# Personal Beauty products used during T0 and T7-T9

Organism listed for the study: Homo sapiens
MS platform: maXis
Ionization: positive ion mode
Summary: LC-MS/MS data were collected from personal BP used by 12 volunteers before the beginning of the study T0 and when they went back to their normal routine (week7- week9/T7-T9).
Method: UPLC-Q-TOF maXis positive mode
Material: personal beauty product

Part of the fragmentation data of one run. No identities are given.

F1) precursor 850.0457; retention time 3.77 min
strong (>30%): 563.977 675.973 807.998
medium (5-30%): 227.927 332.975 364.982 638.831 654.629 741.732 847.960

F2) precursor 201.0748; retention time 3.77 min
strong (>30%): 89.966 95.083 101.946 121.105 123.080 166.075 174.127 179.176 183.147 185.119

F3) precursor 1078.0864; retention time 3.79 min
strong (>30%): 157.083
medium (5-30%): 140.064 154.096 155.085 158.088 233.079 313.051 550.805 581.232 665.170

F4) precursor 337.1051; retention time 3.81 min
strong (>30%): 101.061 115.040 148.131 219.100 237.966 254.050 256.047 267.091 295.260 314.805

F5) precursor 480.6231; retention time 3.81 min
strong (>30%): 89.064 90.068 133.086 210.116 217.139 221.138 232.126 340.072 423.672 438.272

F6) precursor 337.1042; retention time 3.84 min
strong (>30%): 129.050 327.167 337.104
medium (5-30%): 146.953 219.097 250.092 268.262 277.046 297.030 303.145

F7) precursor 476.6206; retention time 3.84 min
strong (>30%): 133.086 155.105 177.115 193.049 199.123 221.135 313.185 367.242 392.226
medium (5-30%): 397.246

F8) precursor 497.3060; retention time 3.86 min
strong (>30%): 89.060 133.085 142.118 146.094 177.111 199.123 221.142 243.149 265.164 353.233

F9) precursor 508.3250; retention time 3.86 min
strong (>30%): 89.058 102.064 124.083 133.091 155.095 157.114 177.112 233.786 365.108 375.202

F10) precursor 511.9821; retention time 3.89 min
strong (>30%): 89.076 131.066 133.085 155.099 168.115 177.111 199.126 209.109
medium (5-30%): 87.043 121.905

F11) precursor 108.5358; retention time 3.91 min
strong (>30%): 98.512
medium (5-30%): 98.620 98.875

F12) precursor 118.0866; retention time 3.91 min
strong (>30%): 118.086
medium (5-30%): 116.762

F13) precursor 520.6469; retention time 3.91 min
strong (>30%): 87.046 89.061 102.067 113.084 133.086 155.097 243.153 355.223 479.114 507.493

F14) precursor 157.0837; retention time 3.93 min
strong (>30%): 157.083
medium (5-30%): 80.007 90.972 96.089 115.001 115.035 144.823 152.028
weak (<5%): 146.067

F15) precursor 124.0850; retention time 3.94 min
strong (>30%): 88.103 93.022 99.025 100.034 102.898 109.037 124.083

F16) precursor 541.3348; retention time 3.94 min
strong (>30%): 115.071 133.084 146.091 199.120 210.119 241.055 296.194 420.000 510.013 529.359

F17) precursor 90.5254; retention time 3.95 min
strong (>30%): 88.024 90.529

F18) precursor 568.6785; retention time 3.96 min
strong (>30%): 102.066 133.085 146.087 177.110 221.141 250.797 270.840 295.680 300.193 564.660

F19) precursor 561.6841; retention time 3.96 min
strong (>30%): 102.066 133.086 232.133 499.482
medium (5-30%): 117.092 155.100 254.142 295.684 437.241 460.198

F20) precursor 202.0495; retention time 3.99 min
strong (>30%): 89.065 94.039 149.915 163.002 177.984 202.046
medium (5-30%): 131.989 186.032

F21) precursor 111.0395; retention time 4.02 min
strong (>30%): 79.017 87.004 96.008 97.011 99.012 111.039

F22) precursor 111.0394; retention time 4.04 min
strong (>30%): 83.045 87.003 93.008 95.994 97.030 99.017 100.011 107.020
medium (5-30%): 81.938

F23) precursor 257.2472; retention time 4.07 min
strong (>30%): 87.082 97.060 105.032 138.099 163.152 194.990 220.108 239.124 241.148 257.244

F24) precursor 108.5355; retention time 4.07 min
strong (>30%): 80.093 96.087 98.015
medium (5-30%): 78.004

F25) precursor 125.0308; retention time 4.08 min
strong (>30%): 99.021

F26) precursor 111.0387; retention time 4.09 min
strong (>30%): 88.023 90.028 96.009 97.029 98.015 99.012
medium (5-30%): 102.033 108.001

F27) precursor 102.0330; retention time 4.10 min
strong (>30%): 79.017 81.523 88.023 88.522 89.559 90.522
medium (5-30%): 99.532

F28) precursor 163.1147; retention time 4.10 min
strong (>30%): 75.023 93.037 98.999 99.062 116.967 139.981 140.033 145.103 149.064 150.015

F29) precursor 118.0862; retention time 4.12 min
strong (>30%): 118.086
medium (5-30%): 117.089 118.109 118.353

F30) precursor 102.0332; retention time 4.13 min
strong (>30%): 79.016 79.031 82.019 88.023 89.026 97.028
medium (5-30%): 88.966 97.922
weak (<5%): 92.886

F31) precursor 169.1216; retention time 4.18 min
strong (>30%): 139.061 141.130 151.093 152.104 167.122

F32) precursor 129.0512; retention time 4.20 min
strong (>30%): 92.935 105.037 106.517 129.052

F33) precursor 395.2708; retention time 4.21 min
strong (>30%): 118.086 267.061 269.148 354.239
medium (5-30%): 147.981 186.048 261.111 336.977 377.816 378.257

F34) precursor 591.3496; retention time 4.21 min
strong (>30%): 133.085 278.193 279.193
medium (5-30%): 89.060 154.998 219.141 232.130 233.140 278.228 292.925

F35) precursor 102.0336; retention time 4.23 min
strong (>30%): 79.017 88.022 97.027

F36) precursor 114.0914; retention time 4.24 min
strong (>30%): 114.090
medium (5-30%): 83.297

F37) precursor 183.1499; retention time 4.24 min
strong (>30%): 159.969 183.149
medium (5-30%): 97.098 97.971 141.962 142.963 157.144 177.976

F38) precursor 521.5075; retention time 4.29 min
strong (>30%): 89.059 102.066 124.076 133.081 157.081 177.119 199.129 387.210 396.913 407.157

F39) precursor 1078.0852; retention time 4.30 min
strong (>30%): 157.084
medium (5-30%): 114.888 129.055 157.047 158.087 298.920 663.228 685.233 944.005 1011.940

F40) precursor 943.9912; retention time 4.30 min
strong (>30%): 340.904 343.007 366.983 457.005 464.743 569.180 739.282 753.282 872.983 943.992

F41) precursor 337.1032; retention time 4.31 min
strong (>30%): 337.102
medium (5-30%): 96.089 137.096 179.110 207.047 275.968 299.102 319.208 319.279 321.197

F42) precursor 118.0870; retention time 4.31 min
strong (>30%): 118.086
medium (5-30%): 107.533

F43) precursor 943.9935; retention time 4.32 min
strong (>30%): 157.079 327.203 341.058 368.901 590.316 661.238 796.010 831.858 835.997 943.991

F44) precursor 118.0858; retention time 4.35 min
strong (>30%): 118.085
medium (5-30%): 79.824

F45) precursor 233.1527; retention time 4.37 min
strong (>30%): 130.059 161.061 192.955 209.034 233.152
medium (5-30%): 175.039 200.041 210.964

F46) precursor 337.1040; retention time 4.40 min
strong (>30%): 89.063 125.097 129.054 262.050 272.866 285.061 319.191 320.278 331.218 337.103

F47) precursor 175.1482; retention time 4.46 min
strong (>30%): 119.087 158.003 175.150
medium (5-30%): 93.070 114.095 116.977 143.068 147.118 153.108 159.099

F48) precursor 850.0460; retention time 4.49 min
strong (>30%): 808.001 809.007
medium (5-30%): 164.957 175.984 207.035 258.973 411.948 519.055 572.128 682.021

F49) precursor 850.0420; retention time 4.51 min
strong (>30%): 158.994 175.036 312.000 342.161 357.945 452.960 557.117 561.094 675.960 808.005

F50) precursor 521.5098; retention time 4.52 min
strong (>30%): 80.057 80.946 89.059 155.100 177.118 199.125 245.938 348.931 484.959 514.396

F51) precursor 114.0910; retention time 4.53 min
strong (>30%): 114.091
medium (5-30%): 85.029

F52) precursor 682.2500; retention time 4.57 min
strong (>30%): 89.060 102.067 124.078 133.086 134.087 146.095 155.100 177.112 263.145 669.108

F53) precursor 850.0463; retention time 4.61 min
strong (>30%): 157.052 381.947 431.940 563.971 644.941 659.966 759.751 804.417 807.999 850.045

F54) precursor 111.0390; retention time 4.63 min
strong (>30%): 79.027 88.024 90.947 97.029 99.019

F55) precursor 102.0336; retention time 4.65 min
strong (>30%): 79.015 84.962 88.022 97.027
medium (5-30%): 89.889

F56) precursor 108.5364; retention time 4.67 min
strong (>30%): 76.176 87.004 89.505 98.318 98.512 98.703

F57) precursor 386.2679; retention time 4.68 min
strong (>30%): 157.077 182.117 183.099 239.065 250.920 275.197 345.201 367.272 367.318 386.271

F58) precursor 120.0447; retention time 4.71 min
strong (>30%): 84.958 102.012 102.968 106.029

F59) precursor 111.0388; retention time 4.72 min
strong (>30%): 87.002 88.021 99.010 102.033
medium (5-30%): 81.936 87.074 90.947 92.111 97.026 100.084

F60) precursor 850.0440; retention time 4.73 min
strong (>30%): 87.045 157.082 204.958 281.040 451.961 544.069 699.382 799.389 808.006
medium (5-30%): 359.941

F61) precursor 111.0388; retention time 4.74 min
strong (>30%): 79.018 87.000 88.004 88.025 91.027 96.006 97.027 98.014 99.014 100.032

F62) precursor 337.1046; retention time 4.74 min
strong (>30%): 127.979 157.084 227.156 281.130 299.160 301.137 302.232 335.191 337.106
medium (5-30%): 226.967

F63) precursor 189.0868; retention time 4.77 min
strong (>30%): 189.086
medium (5-30%): 145.117 149.059 152.946 159.799 164.138 165.141 171.105 171.936
weak (<5%): 135.965

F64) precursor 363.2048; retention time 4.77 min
strong (>30%): 237.101 363.205
medium (5-30%): 149.025 183.071 201.078 219.094 238.100 327.186 341.135 345.201

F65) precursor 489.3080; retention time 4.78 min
strong (>30%): 201.080 237.103 363.207 364.211
medium (5-30%): 183.068 219.090 220.089 238.105 345.198 489.310

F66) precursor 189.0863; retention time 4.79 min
strong (>30%): 189.087
medium (5-30%): 90.062 147.131 149.939 152.944 156.075 167.948 171.944 172.031

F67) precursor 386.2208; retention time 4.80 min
strong (>30%): 169.122 201.074 219.092 237.102 255.111 258.083 260.121 343.162 345.195 363.208

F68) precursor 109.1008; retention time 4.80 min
strong (>30%): 86.489 87.003 89.505 95.011 97.515 98.515 109.103

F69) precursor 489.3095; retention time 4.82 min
strong (>30%): 219.090
medium (5-30%): 183.072 201.106 237.104 271.125 355.074 363.897 364.201 365.169 431.792

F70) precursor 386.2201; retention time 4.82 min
strong (>30%): 127.039 195.121 201.079 237.098 260.074 312.232 323.228 339.134 339.231 363.208

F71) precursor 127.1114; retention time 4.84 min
strong (>30%): 96.033 108.958 109.103 114.040 127.108
medium (5-30%): 110.100

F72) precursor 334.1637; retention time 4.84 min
strong (>30%): 135.139 147.078 163.027 165.089 166.095 189.087 190.087 204.100 222.110 265.151

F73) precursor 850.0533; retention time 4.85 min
strong (>30%): 452.981 808.009 809.003
medium (5-30%): 133.087 245.936 281.164 289.948 509.044 571.558 737.164

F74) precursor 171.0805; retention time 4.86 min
strong (>30%): 171.081
medium (5-30%): 97.991 113.128 118.838 123.040 148.977 158.989 160.995

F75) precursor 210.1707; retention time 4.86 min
strong (>30%): 100.100 149.059
medium (5-30%): 83.081 138.127 165.018 165.095 165.156 169.124 173.051 193.146

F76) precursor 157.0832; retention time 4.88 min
strong (>30%): 157.082
medium (5-30%): 113.969 114.958 116.035 118.966 124.999 139.981

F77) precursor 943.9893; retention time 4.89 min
strong (>30%): 239.167 332.946 433.263 714.838 943.991
medium (5-30%): 227.093 683.839 813.015 899.435 909.941

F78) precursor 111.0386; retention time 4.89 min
strong (>30%): 79.013 87.004 88.023 95.980 96.009

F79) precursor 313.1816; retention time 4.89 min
strong (>30%): 313.178
medium (5-30%): 85.110 101.057 131.049 149.065 149.137 177.984 211.019 254.294 311.253

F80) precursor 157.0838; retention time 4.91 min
strong (>30%): 157.085
medium (5-30%): 97.989 100.987 111.043 113.035 116.003
weak (<5%): 89.061

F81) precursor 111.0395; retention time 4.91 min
strong (>30%): 87.003 97.026 99.015 100.032

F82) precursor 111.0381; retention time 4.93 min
strong (>30%): 74.972 87.005 88.023 97.017 97.031 100.034

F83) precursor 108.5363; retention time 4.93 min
strong (>30%): 98.015 98.511 106.521
medium (5-30%): 87.002 97.513

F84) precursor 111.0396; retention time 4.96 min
strong (>30%): 79.015 87.006 99.012 100.012 111.041
medium (5-30%): 108.016

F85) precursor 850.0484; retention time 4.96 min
strong (>30%): 808.000 850.053
medium (5-30%): 200.945 320.933 409.933 450.188 463.055 601.458 655.057 676.011

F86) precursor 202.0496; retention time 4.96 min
strong (>30%): 119.950 125.961 142.052 158.986 159.963 175.115 175.987 182.967 200.064 202.053

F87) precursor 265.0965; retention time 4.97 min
strong (>30%): 97.096 114.090 141.132 209.097 224.173 225.186 237.105 248.025
medium (5-30%): 127.968 247.183

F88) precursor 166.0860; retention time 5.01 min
strong (>30%): 84.959 116.048 134.059 166.084
medium (5-30%): 134.082 134.119 135.058 138.127

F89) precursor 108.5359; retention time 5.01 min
strong (>30%): 88.507 96.007 98.511
medium (5-30%): 97.525

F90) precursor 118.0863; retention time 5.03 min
strong (>30%): 118.086
medium (5-30%): 117.104 117.761 118.124 118.202 118.552

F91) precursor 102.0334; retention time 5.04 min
strong (>30%): 79.015 84.958 88.023 93.952 97.028

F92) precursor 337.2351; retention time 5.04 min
strong (>30%): 89.059 166.087 170.093 173.048 189.229 201.083 279.098 319.045 319.301 331.217

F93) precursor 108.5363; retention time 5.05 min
strong (>30%): 87.000 98.512
medium (5-30%): 86.005

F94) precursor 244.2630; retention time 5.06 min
strong (>30%): 132.989 244.265
medium (5-30%): 121.090 125.030 151.110 160.998 224.143 226.994
weak (<5%): 89.054 198.201

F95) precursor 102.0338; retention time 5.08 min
strong (>30%): 79.017 88.022 97.028
medium (5-30%): 89.022

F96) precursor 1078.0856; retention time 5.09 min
strong (>30%): 157.084 158.089
medium (5-30%): 154.096 441.161 685.331 690.661 897.046 913.909 974.053 1029.022

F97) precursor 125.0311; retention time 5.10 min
strong (>30%): 88.023 106.991 109.037 125.032

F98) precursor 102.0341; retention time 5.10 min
strong (>30%): 79.018 88.023 97.025
medium (5-30%): 100.048

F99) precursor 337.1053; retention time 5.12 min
strong (>30%): 151.101 173.085 224.977 246.215 291.124 297.200 317.165 319.284 335.250 337.110

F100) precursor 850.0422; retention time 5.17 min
strong (>30%): 245.938 261.966 330.910 348.964 451.955 543.958 615.113 807.999 809.991 850.040

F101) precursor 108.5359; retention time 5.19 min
strong (>30%): 98.513
medium (5-30%): 81.064 87.004 89.510 97.514 98.381
weak (<5%): 98.560

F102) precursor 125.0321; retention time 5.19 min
strong (>30%): 84.959 90.017 92.023 102.019 107.952 125.033

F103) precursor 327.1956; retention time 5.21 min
strong (>30%): 327.196
medium (5-30%): 96.078 157.084 175.126 205.063 227.030 246.986 247.061 267.266 325.268

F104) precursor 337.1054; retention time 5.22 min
strong (>30%): 114.091 119.001 157.079 233.149 236.928 277.152 295.961 313.026 335.215 337.104

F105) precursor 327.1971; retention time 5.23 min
strong (>30%): 133.104 327.195
medium (5-30%): 97.029 164.916 211.137 249.150 263.132 267.224 273.178 287.159

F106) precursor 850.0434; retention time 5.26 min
strong (>30%): 210.929 240.953 319.937 445.116 494.426 554.178 561.984 656.004 807.999 850.039

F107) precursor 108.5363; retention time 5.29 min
strong (>30%): 98.512
medium (5-30%): 87.006 90.947 98.013

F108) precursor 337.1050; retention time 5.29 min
strong (>30%): 337.106
medium (5-30%): 106.029 158.964 189.040 215.901 253.142 285.188 307.152 318.924 335.217

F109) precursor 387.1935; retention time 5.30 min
strong (>30%): 104.878 129.057 175.015 211.071 231.086 283.827 331.131 387.198
medium (5-30%): 157.084 349.224

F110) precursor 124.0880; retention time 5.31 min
strong (>30%): 79.017 82.024 88.021 90.017 91.029 93.024 100.035 113.031

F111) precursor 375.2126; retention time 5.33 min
strong (>30%): 178.966 193.046 209.114 221.934 278.139 315.218 333.214 340.886 353.192 375.213

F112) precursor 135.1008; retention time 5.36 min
strong (>30%): 79.054 107.084 115.963
medium (5-30%): 93.070

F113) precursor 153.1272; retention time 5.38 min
strong (>30%): 97.064 153.126
medium (5-30%): 93.068 106.991 108.086 113.959 134.059 135.111 135.944

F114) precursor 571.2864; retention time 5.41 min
strong (>30%): 437.191 438.200 439.200
medium (5-30%): 156.040 163.030 272.885 428.822 509.138 511.145 541.508

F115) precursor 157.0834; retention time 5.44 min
strong (>30%): 157.085
medium (5-30%): 90.978 95.984 102.969 109.883 139.110

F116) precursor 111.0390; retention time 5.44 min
strong (>30%): 74.975 96.008 99.009
medium (5-30%): 98.050

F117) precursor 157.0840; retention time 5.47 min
strong (>30%): 157.085
medium (5-30%): 78.079 97.064 126.022

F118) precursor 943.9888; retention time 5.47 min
strong (>30%): 943.989
medium (5-30%): 313.210 326.883 447.232 486.058 513.094 515.136 563.182 695.833 901.978
